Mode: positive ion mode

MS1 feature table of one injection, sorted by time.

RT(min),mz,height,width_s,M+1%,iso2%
16.30,700.535,7.4e1,12,-,-
16.30,678.234,5.4e1,8,-,-
16.30,352.287,4.2e1,7,-,-
16.30,492.429,1.2e2,6,-,-
16.30,663.183,6.9e1,3,62,-
16.30,513.496,6.0e1,9,-,-
16.30,775.169,3.4e1,3,-,-
16.31,638.597,1.2e2,5,-,-
16.31,671.235,1.0e2,5,64,-
16.31,622.246,9.8e1,4,-,-
16.31,645.223,8.8e1,4,54,-
16.31,638.243,8.8e1,4,-,-
16.31,673.250,8.4e1,5,-,-
16.31,439.364,7.9e1,7,-,-
16.31,964.658,7.2e1,4,-,-
16.31,635.584,7.1e1,4,-,-
16.31,429.294,5.7e1,4,-,-
16.31,651.620,5.5e1,8,-,-
16.31,687.210,4.7e1,4,-,-
16.31,385.270,3.8e1,3,-,-
16.31,674.457,3.4e1,3,-,-
16.32,577.520,1.3e2,6,-,-
16.32,425.352,8.6e1,11,-,-
16.32,621.242,7.4e1,4,-,-
16.32,645.213,6.3e1,5,-,-
16.32,969.622,6.1e1,3,-,-
16.32,689.244,5.9e1,4,-,-
16.32,103.956,5.6e1,81,-,-
16.32,686.626,5.0e1,4,-,-
16.33,920.639,1.2e2,8,-,-
16.33,366.302,8.6e1,7,-,-
16.33,541.418,7.7e1,6,-,-
16.33,491.404,7.2e1,5,-,-
16.33,427.375,4.7e1,4,-,-
16.33,934.655,4.6e1,7,-,-
16.33,694.257,4.2e1,4,-,-
16.34,542.417,1.4e2,4,-,-
16.34,715.552,4.8e1,5,-,-
16.34,890.640,4.6e1,4,-,-
16.34,702.661,4.3e1,6,-,-
16.34,674.253,4.3e1,4,-,-
16.34,420.333,3.6e1,4,-,-
16.34,941.559,3.3e1,5,-,-
16.35,335.266,1.2e2,94,-,-
16.35,603.535,1.1e2,4,-,-
16.35,626.523,9.2e1,4,-,-
16.35,624.510,5.8e1,5,-,-
16.35,970.627,3.9e1,3,-,-
16.35,661.457,3.6e1,3,-,-
16.35,223.982,3.5e1,5,-,-
16.35,463.377,8.1e1,6,-,-
16.35,921.645,7.0e1,9,-,-
16.35,533.345,6.5e1,3,-,-
16.35,728.561,6.3e1,6,-,-
16.35,433.333,6.3e1,20,-,-
16.35,367.298,6.3e1,6,-,-
16.35,583.457,5.4e1,6,-,-
16.35,403.288,3.8e1,6,-,-
16.36,926.564,1.1e2,6,-,-
16.36,465.374,8.7e1,5,-,-
16.36,392.290,4.8e1,4,-,-
16.36,717.518,4.1e1,6,-,-
16.37,480.419,1.3e2,16,-,-
16.37,553.507,1.2e2,4,-,-
16.37,492.423,1.2e2,20,-,-
16.37,490.403,9.5e1,19,-,-
16.37,493.425,9.2e1,9,-,-
16.37,450.374,8.3e1,9,-,-
16.37,647.583,7.6e1,6,-,-
16.37,644.459,6.4e1,6,-,-
16.37,690.647,5.8e1,8,-,-
16.37,669.543,5.6e1,4,-,-
16.37,897.551,4.4e1,4,-,-
16.37,500.486,4.0e1,4,-,-
16.38,881.568,1.3e2,8,64,-
16.38,577.515,1.2e2,15,-,-
16.38,509.453,1.1e2,16,-,-
16.38,423.333,1.0e2,12,-,-
16.38,501.390,7.7e1,9,-,-
16.38,682.581,5.5e1,3,-,-
16.38,389.269,4.9e1,33,-,-
16.38,584.580,4.8e1,7,-,-
16.39,593.546,1.3e2,11,-,-
16.39,535.462,1.3e2,5,-,-
16.39,833.602,1.2e2,8,52,-
16.39,596.577,1.1e2,3,-,-
16.39,507.441,1.1e2,15,-,-
16.39,505.416,8.7e1,12,-,-
16.39,635.580,8.0e1,4,-,-
16.39,699.567,7.5e1,6,-,-
16.39,422.355,7.5e1,8,-,-
16.39,649.612,7.4e1,7,-,-
16.39,692.647,6.3e1,5,-,-
16.39,338.332,4.2e1,7,-,-
16.39,420.341,3.5e1,4,-,-
16.39,927.194,3.2e1,11,-,-
16.40,507.434,1.0e2,4,-,-
16.40,465.390,9.3e1,19,-,-
16.40,616.438,8.7e1,4,-,-
16.40,513.391,8.0e1,10,-,-
